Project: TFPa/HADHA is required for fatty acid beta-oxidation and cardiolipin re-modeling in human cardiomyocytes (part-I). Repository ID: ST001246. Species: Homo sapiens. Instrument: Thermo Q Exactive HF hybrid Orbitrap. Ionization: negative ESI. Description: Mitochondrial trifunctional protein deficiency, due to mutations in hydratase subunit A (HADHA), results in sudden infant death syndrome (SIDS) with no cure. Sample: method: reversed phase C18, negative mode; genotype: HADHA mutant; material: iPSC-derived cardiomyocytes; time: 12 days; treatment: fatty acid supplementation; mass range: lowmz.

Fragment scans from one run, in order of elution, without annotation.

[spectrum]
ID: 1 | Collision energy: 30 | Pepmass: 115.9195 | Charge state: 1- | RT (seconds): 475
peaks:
89.0134=314
99.9245=232
115.9197=999

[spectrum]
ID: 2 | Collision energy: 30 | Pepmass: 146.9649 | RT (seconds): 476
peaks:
75.7968=958
76.7280=840
84.6822=919
86.9551=854
100.1631=999

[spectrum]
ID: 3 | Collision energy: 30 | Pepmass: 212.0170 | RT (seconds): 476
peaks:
92.0494=289
136.0428=230
141.0004=294
146.0965=426
148.1122=999
156.0115=218

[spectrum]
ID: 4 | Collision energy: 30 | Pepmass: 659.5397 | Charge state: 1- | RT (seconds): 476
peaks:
103.3870=506
154.5463=480
154.5613=521
170.2325=447
172.3197=515
217.9565=999
349.4925=512
364.0725=551
481.2986=904

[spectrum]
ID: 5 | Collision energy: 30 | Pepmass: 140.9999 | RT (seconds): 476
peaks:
72.5240=940
79.7614=860
87.3054=863
104.6088=999

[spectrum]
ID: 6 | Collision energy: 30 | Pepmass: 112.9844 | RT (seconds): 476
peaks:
70.3024=871
70.9394=999

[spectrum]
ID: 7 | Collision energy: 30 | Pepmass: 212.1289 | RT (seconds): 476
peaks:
92.0493=287
136.0426=211
141.0005=323
146.0965=455
148.1122=999
156.0116=193

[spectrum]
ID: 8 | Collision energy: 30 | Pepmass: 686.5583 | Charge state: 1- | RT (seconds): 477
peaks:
150.0640=731
247.2031=969
397.1409=879
483.4901=999
522.1880=927
635.6573=884

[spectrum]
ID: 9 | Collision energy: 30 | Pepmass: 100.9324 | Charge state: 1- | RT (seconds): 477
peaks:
99.9246=751
100.9324=999

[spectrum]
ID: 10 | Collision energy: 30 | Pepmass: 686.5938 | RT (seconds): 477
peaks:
90.9107=349
218.0513=611
218.0720=999
299.9734=412
323.1214=388

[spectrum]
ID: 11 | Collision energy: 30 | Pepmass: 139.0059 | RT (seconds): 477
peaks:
96.9589=999
139.0058=354

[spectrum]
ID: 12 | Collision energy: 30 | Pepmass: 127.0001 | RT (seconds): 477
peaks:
83.6047=999

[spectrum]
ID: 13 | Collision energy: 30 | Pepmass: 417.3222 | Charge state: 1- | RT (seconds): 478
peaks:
81.1821=827
121.3250=999
123.3067=737
142.6671=707
170.4936=897
174.2317=788
283.4208=748
310.9378=796

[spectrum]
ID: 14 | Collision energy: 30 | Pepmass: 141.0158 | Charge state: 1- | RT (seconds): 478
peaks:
98.7098=899
123.3749=999

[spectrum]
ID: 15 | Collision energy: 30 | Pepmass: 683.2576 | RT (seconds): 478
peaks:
97.0478=144
214.8616=999
391.7981=179
488.8959=135

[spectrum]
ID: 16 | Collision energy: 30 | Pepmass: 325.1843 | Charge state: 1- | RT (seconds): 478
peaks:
84.0425=5
183.0109=22
325.1846=999

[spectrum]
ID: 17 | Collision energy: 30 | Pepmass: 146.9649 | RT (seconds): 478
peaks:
142.2548=999

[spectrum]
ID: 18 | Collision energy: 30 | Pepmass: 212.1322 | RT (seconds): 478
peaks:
92.0493=291
134.0270=57
136.0427=224
141.0005=312
146.0965=443
148.1122=999
156.0115=174

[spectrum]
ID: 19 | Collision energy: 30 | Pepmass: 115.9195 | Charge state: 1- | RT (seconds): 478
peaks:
72.9225=43
89.0133=271
99.9246=197
115.9196=999

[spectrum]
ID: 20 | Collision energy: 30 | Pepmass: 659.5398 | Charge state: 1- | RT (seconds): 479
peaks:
134.7004=888
167.0744=959
197.0423=832
305.4936=999
405.6737=871

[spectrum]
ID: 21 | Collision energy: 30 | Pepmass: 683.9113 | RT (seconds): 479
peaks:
78.4405=398
88.6343=399
114.6562=522
127.5029=469
197.7391=452
199.0505=539
220.7089=999
290.8438=490
399.5182=534

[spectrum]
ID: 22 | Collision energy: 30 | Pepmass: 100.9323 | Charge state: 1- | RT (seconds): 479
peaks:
83.9301=5
100.9324=999

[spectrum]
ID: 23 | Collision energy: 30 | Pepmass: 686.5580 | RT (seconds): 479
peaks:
94.0403=809
148.9022=802
208.1778=992
304.2576=999

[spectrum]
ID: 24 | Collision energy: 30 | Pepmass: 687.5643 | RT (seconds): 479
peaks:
103.9518=423
115.9201=451
161.1071=585
253.2151=489
257.7859=522
283.2640=745
522.2260=532
627.5204=999
675.6091=568

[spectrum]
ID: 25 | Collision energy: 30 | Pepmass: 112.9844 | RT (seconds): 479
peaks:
70.6748=885
80.8266=999
87.1537=979

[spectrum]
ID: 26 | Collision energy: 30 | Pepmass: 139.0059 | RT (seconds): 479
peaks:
96.9589=999
139.0059=354

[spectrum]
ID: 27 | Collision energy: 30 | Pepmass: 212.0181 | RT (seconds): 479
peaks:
92.0493=299
136.0426=215
141.0005=293
146.0965=465
148.1122=999
156.0116=212

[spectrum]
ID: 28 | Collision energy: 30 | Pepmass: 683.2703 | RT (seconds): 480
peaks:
180.2477=347
215.6615=999
248.6878=390
375.6874=414
562.7598=364

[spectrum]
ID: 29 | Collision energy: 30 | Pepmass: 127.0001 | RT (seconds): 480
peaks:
72.2129=999

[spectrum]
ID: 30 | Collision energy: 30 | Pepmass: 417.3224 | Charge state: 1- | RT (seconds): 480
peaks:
149.0966=982
217.8259=811
380.7960=999

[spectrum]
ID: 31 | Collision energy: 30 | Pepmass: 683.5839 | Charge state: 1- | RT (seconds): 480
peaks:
112.5279=249
120.4238=226
217.9516=999
237.1532=223

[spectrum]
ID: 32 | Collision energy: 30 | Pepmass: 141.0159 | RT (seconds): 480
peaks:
71.3587=703
74.8868=723
76.6298=779
81.1427=780
88.5491=667
90.0119=671
133.6298=999

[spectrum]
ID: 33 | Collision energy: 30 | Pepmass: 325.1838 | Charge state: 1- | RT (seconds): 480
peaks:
183.0122=30
325.1846=999

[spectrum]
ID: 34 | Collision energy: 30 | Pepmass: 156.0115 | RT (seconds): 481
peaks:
79.9799=19
92.0494=388
156.0116=999

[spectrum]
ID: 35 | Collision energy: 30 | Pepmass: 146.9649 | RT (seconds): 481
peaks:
100.6929=999
100.9950=937
119.8507=887

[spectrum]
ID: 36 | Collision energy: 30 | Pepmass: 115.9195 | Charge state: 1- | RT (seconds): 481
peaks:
89.0133=175
99.9245=195
115.9196=999

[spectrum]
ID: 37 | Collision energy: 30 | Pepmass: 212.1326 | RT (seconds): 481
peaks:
92.0493=336
134.0272=60
136.0428=198
141.0006=304
146.0966=496
148.1122=999
156.0116=219

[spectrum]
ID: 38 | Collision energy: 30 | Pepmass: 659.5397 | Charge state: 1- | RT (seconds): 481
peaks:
76.9919=543
220.1631=999
248.1756=605
350.2786=591
618.9534=711

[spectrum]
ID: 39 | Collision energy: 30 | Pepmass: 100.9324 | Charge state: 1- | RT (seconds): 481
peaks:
99.9246=727
100.9323=999
100.9526=6

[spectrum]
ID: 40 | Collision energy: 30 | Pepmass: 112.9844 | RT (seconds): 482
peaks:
71.0580=850
82.1853=999
82.5060=877
92.1786=911

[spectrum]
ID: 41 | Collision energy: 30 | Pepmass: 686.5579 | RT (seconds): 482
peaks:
149.1263=300
155.9828=331
218.0646=999
240.0410=301
546.8365=288

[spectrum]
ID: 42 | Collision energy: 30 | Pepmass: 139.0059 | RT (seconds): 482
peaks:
96.9589=999
139.0061=410

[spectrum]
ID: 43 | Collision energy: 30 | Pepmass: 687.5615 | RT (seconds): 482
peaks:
127.1113=647
131.8267=695
180.8600=819
186.1582=719
303.9514=682
346.0166=804
413.8133=689
627.5238=999
637.4121=838

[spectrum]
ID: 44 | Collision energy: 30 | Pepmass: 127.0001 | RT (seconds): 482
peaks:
112.3250=999
123.9606=930

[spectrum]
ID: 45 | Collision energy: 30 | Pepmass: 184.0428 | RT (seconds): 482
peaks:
70.0550=6
75.8897=7
76.9686=49
80.9833=7
94.1146=6
94.9794=26
157.0512=16
166.0322=120
182.0270=13
184.0428=999

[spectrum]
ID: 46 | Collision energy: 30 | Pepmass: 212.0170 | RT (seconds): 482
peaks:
92.0493=328
134.0270=64
136.0425=203
141.0006=341
146.0966=469
148.1122=999
156.0115=210

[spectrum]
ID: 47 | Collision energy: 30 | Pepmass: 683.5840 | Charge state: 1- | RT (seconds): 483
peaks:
73.4304=430
74.1649=433
75.3534=450
94.1570=440
217.5552=999
217.5775=842

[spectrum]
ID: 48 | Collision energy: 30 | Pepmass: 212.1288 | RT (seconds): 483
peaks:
92.0493=298
136.0426=212
141.0005=260
146.0966=475
148.1122=999
156.0115=215

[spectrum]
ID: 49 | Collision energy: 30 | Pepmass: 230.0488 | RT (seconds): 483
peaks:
70.6875=640
83.5736=620
86.8557=673
103.3203=640
137.5801=647
140.1967=583
170.5398=706
184.0428=999
220.6988=786
220.7183=891

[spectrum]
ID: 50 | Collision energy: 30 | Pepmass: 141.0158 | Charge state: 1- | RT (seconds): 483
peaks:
76.8913=903
77.1592=935
115.3502=999

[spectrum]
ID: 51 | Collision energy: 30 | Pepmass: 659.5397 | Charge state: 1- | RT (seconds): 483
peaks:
168.0238=789
207.0605=809
246.1777=753
481.2980=999

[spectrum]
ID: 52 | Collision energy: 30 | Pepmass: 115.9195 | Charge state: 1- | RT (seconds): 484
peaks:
89.0132=313
99.9245=203
115.9197=999

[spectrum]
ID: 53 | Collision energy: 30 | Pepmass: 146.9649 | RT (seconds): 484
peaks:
89.8159=880
127.4673=999

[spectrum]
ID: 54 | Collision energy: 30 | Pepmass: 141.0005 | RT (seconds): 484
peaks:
70.4148=779
71.4935=715
73.8519=855
75.5856=786
77.9927=884
82.8449=776
136.6739=999

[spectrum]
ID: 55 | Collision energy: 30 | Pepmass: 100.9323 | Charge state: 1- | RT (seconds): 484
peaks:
99.9246=699
99.9451=7
100.9324=999

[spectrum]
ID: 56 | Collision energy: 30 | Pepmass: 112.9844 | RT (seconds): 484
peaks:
76.2486=914
76.5612=999

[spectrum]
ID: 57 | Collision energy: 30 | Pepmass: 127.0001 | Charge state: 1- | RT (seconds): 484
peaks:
81.9937=999

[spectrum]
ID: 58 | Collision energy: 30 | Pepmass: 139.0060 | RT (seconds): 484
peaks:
96.9587=999
139.0059=368

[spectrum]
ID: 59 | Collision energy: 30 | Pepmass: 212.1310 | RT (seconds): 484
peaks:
92.0493=331
134.0270=61
136.0427=230
141.0005=314
146.0965=488
148.1122=999
156.0113=207

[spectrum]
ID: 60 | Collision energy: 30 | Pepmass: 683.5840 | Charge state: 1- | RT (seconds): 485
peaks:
183.0636=433
218.7516=999
488.0494=523
505.3186=860
543.8165=465
625.7711=539
